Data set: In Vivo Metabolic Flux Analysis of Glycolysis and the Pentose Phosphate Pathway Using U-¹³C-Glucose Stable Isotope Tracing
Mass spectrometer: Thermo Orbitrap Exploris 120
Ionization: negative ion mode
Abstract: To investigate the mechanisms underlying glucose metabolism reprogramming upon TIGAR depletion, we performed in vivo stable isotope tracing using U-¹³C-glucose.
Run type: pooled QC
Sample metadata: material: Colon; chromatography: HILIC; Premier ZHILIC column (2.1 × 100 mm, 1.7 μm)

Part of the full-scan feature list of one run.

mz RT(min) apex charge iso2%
566.0267 5.47 1.5e5 - -
484.0542 5.47 1.4e5 - -
75.0087 5.48 9.5e5 - -
239.9617 5.48 7.6e5 - -
195.9057 5.48 5.3e5 - -
254.9910 5.48 4.7e5 - -
426.0114 5.48 3.5e5 - -
176.8952 5.48 2.8e5 - -
601.1050 5.48 2.4e5 - -
255.9357 5.48 2.2e5 - -
199.0012 5.48 2.1e5 - -
196.9034 5.48 2.0e5 - -
236.9534 5.48 1.6e5 - -
451.0248 5.48 1.5e5 - -
670.0783 5.48 1.4e5 - -
378.0263 5.48 1.4e5 - -
477.9512 5.48 1.3e5 - -
481.0499 5.48 1.2e6 1 -
174.0407 5.48 6.9e5 - -
274.1043 5.48 5.6e5 1 -
752.1319 5.48 5.4e5 1 -
136.8916 5.48 2.7e5 - -
273.9659 5.48 2.3e5 - -
530.0693 5.48 2.3e5 - -
156.0301 5.48 2.0e5 - -
184.9547 5.49 5.0e5 - -
251.0035 5.49 2.9e5 - -
243.0984 5.49 2.4e5 - -
266.0883 5.49 1.9e5 - -
574.1936 5.49 1.4e5 2 -
246.9551 5.50 3.7e5 - -
103.0400 5.50 3.3e5 - -
337.0555 5.50 3.2e5 - -
138.9801 5.50 1.9e5 - -
175.0249 5.50 1.8e5 - -
140.9649 5.50 1.3e5 - -
101.0244 5.51 6.7e5 - -
313.0442 5.51 2.2e5 - -
263.0884 5.51 1.5e5 - -
304.0607 5.51 1.4e5 - -
